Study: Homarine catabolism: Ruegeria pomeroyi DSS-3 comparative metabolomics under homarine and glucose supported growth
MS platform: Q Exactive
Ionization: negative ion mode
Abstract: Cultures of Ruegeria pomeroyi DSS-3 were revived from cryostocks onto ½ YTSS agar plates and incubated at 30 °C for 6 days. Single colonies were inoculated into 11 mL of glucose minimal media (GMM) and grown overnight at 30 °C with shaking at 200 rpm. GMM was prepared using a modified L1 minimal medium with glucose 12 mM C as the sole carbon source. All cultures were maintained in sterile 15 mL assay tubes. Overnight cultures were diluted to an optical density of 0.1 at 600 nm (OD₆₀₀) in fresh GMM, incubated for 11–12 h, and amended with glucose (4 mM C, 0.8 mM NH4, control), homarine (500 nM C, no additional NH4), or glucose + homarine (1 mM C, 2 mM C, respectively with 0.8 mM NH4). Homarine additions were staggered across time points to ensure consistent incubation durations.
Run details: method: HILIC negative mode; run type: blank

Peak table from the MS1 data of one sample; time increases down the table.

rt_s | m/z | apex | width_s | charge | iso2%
3 | 128.9593 | 6.9e4 | 6 | - | -
5 | 87.0439 | 3.6e5 | 4 | - | -
5 | 85.0283 | 3.1e5 | 47 | - | -
5 | 112.0028 | 2.8e5 | 5 | - | -
5 | 101.0596 | 2.6e5 | 31 | - | -
5 | 121.0284 | 2.5e5 | 7 | - | -
5 | 89.0232 | 2.4e5 | 9 | - | -
5 | 138.0186 | 2.3e5 | 4 | - | -
5 | 129.0546 | 2.2e5 | 6 | - | -
5 | 113.0232 | 2.2e5 | 6 | - | -
5 | 99.0076 | 1.9e5 | 6 | - | -
5 | 92.0494 | 1.6e5 | 41 | - | -
5 | 123.0076 | 1.5e5 | 4 | - | -
5 | 122.0236 | 1.3e5 | 6 | - | -
5 | 143.0703 | 9.9e4 | 9 | - | -
5 | 101.9820 | 7.6e4 | 4 | - | -
8 | 269.2485 | 2.8e5 | 6 | - | -
8 | 112.0141 | 2.5e5 | 10 | - | -
8 | 325.1844 | 1.5e5 | 6 | - | -
8 | 171.1018 | 7.9e4 | 7 | - | -
8 | 103.0139 | 5.0e4 | 8 | - | -
9 | 329.2700 | 1.5e5 | 6 | - | -
9 | 102.0548 | 1.3e5 | 226 | - | -
9 | 198.0779 | 7.2e4 | 13 | - | -
9 | 172.0621 | 5.8e4 | 17 | - | -
9 | 297.2799 | 4.6e4 | 4 | - | -
9 | 337.3303 | 4.2e4 | 15 | - | -
9 | 123.9164 | 3.6e4 | 25 | - | -
10 | 61.9981 | 9.1e4 | 100 | - | -
10 | 146.9650 | 8.2e4 | 47 | - | -
10 | 195.9053 | 7.2e4 | 34 | - | -
10 | 61.0142 | 6.0e4 | 38 | - | -
11 | 185.1540 | 3.5e4 | 14 | - | -
13 | 214.0801 | 1.3e5 | 32 | - | -
16 | 61.0164 | 7.4e4 | 14 | - | -
16 | 143.0704 | 3.7e4 | 37 | - | -
17 | 122.9664 | 5.3e4 | 15 | - | -
18 | 61.0360 | 9.4e4 | 5 | - | -
19 | 250.1448 | 5.1e4 | 83 | - | -
19 | 138.0298 | 4.2e4 | 14 | - | -
19 | 135.9700 | 3.4e4 | 18 | - | -
19 | 188.9389 | 3.2e4 | 8 | - | -
20 | 206.1626 | 3.5e4 | 17 | - | -
21 | 61.0007 | 2.3e5 | 75 | - | -
21 | 474.2856 | 4.6e4 | 47 | - | -
22 | 96.9837 | 4.5e4 | 17 | - | -
23 | 61.0163 | 4.7e4 | 15 | - | -
24 | 91.0208 | 1.2e5 | 48 | - | -
25 | 204.9127 | 4.1e4 | 22 | - | -
26 | 100.9449 | 1.8e5 | 100 | - | -
26 | 68.9945 | 3.9e4 | 11 | - | -
27 | 95.9749 | 5.1e4 | 36 | - | -
27 | 134.0462 | 3.9e4 | 26 | - | -
28 | 283.6296 | 3.8e4 | 63 | - | -
29 | 61.0025 | 8.4e4 | 20 | - | -
30 | 73.0283 | 1.8e5 | 242 | - | -
30 | 90.0086 | 5.1e4 | 13 | - | -
30 | 94.0286 | 4.4e4 | 30 | - | -
30 | 146.0351 | 4.0e4 | 9 | - | -
30 | 152.0457 | 3.8e4 | 22 | - | -
31 | 149.0459 | 7.5e4 | 8 | - | -
31 | 172.0620 | 4.0e4 | 13 | - | -
31 | 89.0133 | 3.9e4 | 13 | - | -
31 | 190.0729 | 3.5e4 | 8 | - | -
31 | 166.9565 | 3.3e4 | 29 | - | -
31 | 225.0890 | 3.2e4 | 8 | - | -
33 | 61.0168 | 5.0e4 | 9 | - | -
37 | 76.0109 | 5.9e4 | 81 | - | -
37 | 112.0392 | 3.1e4 | 15 | - | -
38 | 80.9156 | 3.7e4 | 30 | - | -
38 | 236.1244 | 3.6e4 | 6 | - | -
41 | 61.0165 | 7.7e4 | 9 | - | -
41 | 265.1573 | 3.1e4 | 8 | - | -
43 | 115.0057 | 3.4e4 | 27 | - | -
44 | 88.0028 | 1.3e5 | 40 | - | -
44 | 173.9567 | 3.5e4 | 5 | - | -
44 | 164.0344 | 3.4e4 | 14 | - | -
44 | 165.0773 | 4.8e4 | 23 | - | -
44 | 68.9945 | 3.2e4 | 8 | - | -
45 | 214.0810 | 1.1e5 | 14 | - | -
45 | 110.0236 | 4.5e4 | 13 | - | -
45 | 139.0503 | 3.9e4 | 20 | - | -
47 | 130.0400 | 2.7e5 | 7 | - | -
47 | 121.0508 | 2.6e5 | 11 | - | -
47 | 133.0509 | 2.4e5 | 9 | - | -
47 | 171.0667 | 2.3e5 | 4 | - | -
47 | 163.0616 | 2.2e5 | 8 | - | -
47 | 148.0507 | 2.2e5 | 9 | - | -
47 | 131.0353 | 2.1e5 | 7 | - | -
47 | 150.0664 | 2.0e5 | 15 | - | -
47 | 159.0667 | 1.9e5 | 7 | - | -
47 | 118.0399 | 1.9e5 | 12 | - | -
47 | 157.0510 | 1.7e5 | 12 | - | -
47 | 186.0777 | 1.6e5 | 15 | - | -
47 | 66.0085 | 1.3e5 | 25 | - | -
47 | 144.0557 | 1.2e5 | 6 | - | -
47 | 175.0617 | 1.2e5 | 9 | - | -
47 | 173.0824 | 1.2e5 | 11 | - | -
47 | 135.0666 | 1.1e5 | 10 | - | -
47 | 108.0191 | 9.7e4 | 11 | - | -
